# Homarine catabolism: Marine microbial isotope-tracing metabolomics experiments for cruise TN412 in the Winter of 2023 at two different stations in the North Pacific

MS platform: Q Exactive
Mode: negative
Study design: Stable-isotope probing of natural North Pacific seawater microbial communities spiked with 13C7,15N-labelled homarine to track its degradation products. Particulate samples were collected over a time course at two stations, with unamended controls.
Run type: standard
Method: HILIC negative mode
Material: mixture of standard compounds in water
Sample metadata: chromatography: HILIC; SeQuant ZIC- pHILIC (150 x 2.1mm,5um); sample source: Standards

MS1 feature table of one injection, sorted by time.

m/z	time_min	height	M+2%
82.040	5.13	2.0e5	-
81.045	5.13	1.0e5	-
123.055	5.13	7.7e4	-
95.024	5.13	7.6e4	-
163.062	5.13	7.6e4	-
136.051	5.13	6.6e4	-
134.035	5.13	6.2e4	-
110.035	5.13	5.9e4	-
159.067	5.13	4.2e4	-
96.056	5.13	4.1e4	-
147.066	5.13	3.7e4	-
61.017	5.15	1.6e5	-
292.141	5.15	5.3e4	-
140.965	5.15	4.7e4	-
283.630	5.15	4.1e4	-
72.008	5.15	3.5e4	-
123.895	5.15	2.8e4	-
132.056	5.16	2.0e5	-
121.051	5.16	8.9e4	-
131.035	5.16	8.5e4	-
130.040	5.16	6.3e4	-
148.112	5.16	4.6e4	-
214.081	5.18	1.6e5	-
222.970	5.18	5.1e4	-
141.001	5.21	1.1e5	-
212.876	5.21	5.1e4	-
186.149	5.21	4.0e4	-
116.933	5.21	2.8e4	-
61.036	5.24	8.0e4	-
151.039	5.24	4.4e4	-
238.127	5.24	4.3e4	-
95.975	5.25	6.8e4	-
146.024	5.25	4.2e4	-
163.062	5.27	1.2e5	-
111.019	5.27	6.8e4	-
120.056	5.28	2.1e5	-
145.051	5.28	1.8e5	-
105.045	5.28	1.6e5	-
133.051	5.28	1.4e5	-
131.035	5.28	1.3e5	-
138.066	5.28	8.0e4	-
214.080	5.30	1.7e5	-
215.010	5.31	3.7e4	-
157.011	5.33	4.5e4	-
311.169	5.33	4.3e4	-
61.027	5.34	8.8e4	-
473.283	5.34	6.0e4	-
230.139	5.34	5.3e4	-
135.043	5.36	1.4e5	-
114.935	5.39	8.6e4	-
61.004	5.42	5.8e4	-
61.017	5.47	1.3e5	-
61.027	5.47	8.7e4	-
238.128	5.47	4.9e4	-
256.236	5.48	1.3e5	-
123.941	5.48	3.0e4	-
212.876	5.50	4.4e4	-
123.895	5.50	3.2e4	-
146.024	5.53	4.4e4	-
116.933	5.53	3.0e4	-
116.927	5.54	1.6e5	-
121.051	5.56	9.0e4	-
249.045	5.56	2.5e4	-
215.009	5.57	4.1e4	-
107.049	5.57	3.8e4	-
61.027	5.59	7.9e4	-
150.016	5.59	3.6e4	-
261.960	5.62	9.0e4	-
95.975	5.63	3.8e4	-
61.027	5.68	9.4e4	-
105.045	5.69	7.5e4	-
134.035	5.69	5.8e4	-
92.024	5.73	1.6e5	-
110.035	5.73	1.2e5	-
145.051	5.73	1.0e5	-
316.739	5.73	9.1e4	-
133.051	5.73	8.3e4	-
226.830	5.73	6.2e4	-
130.040	5.76	5.5e4	-
212.876	5.76	4.8e4	-
211.278	5.76	4.1e4	-
159.066	5.77	4.1e4	-
71.013	5.77	4.0e4	-
154.087	5.79	9.8e4	-
171.138	5.79	7.5e4	-
184.007	5.79	4.8e4	-
162.959	5.79	4.1e4	-
211.882	5.80	1.4e5	-
141.001	5.80	1.3e5	-
283.638	5.82	5.0e4	-
214.080	5.83	2.0e5	-
293.176	5.83	7.4e4	-
135.944	5.85	1.9e5	-
239.113	5.88	3.5e4	-
145.051	5.89	1.5e5	-
136.051	5.89	9.3e4	-
95.024	5.89	7.8e4	-
96.056	5.89	4.6e4	-
61.036	5.92	7.4e4	-
283.630	5.94	4.5e4	-
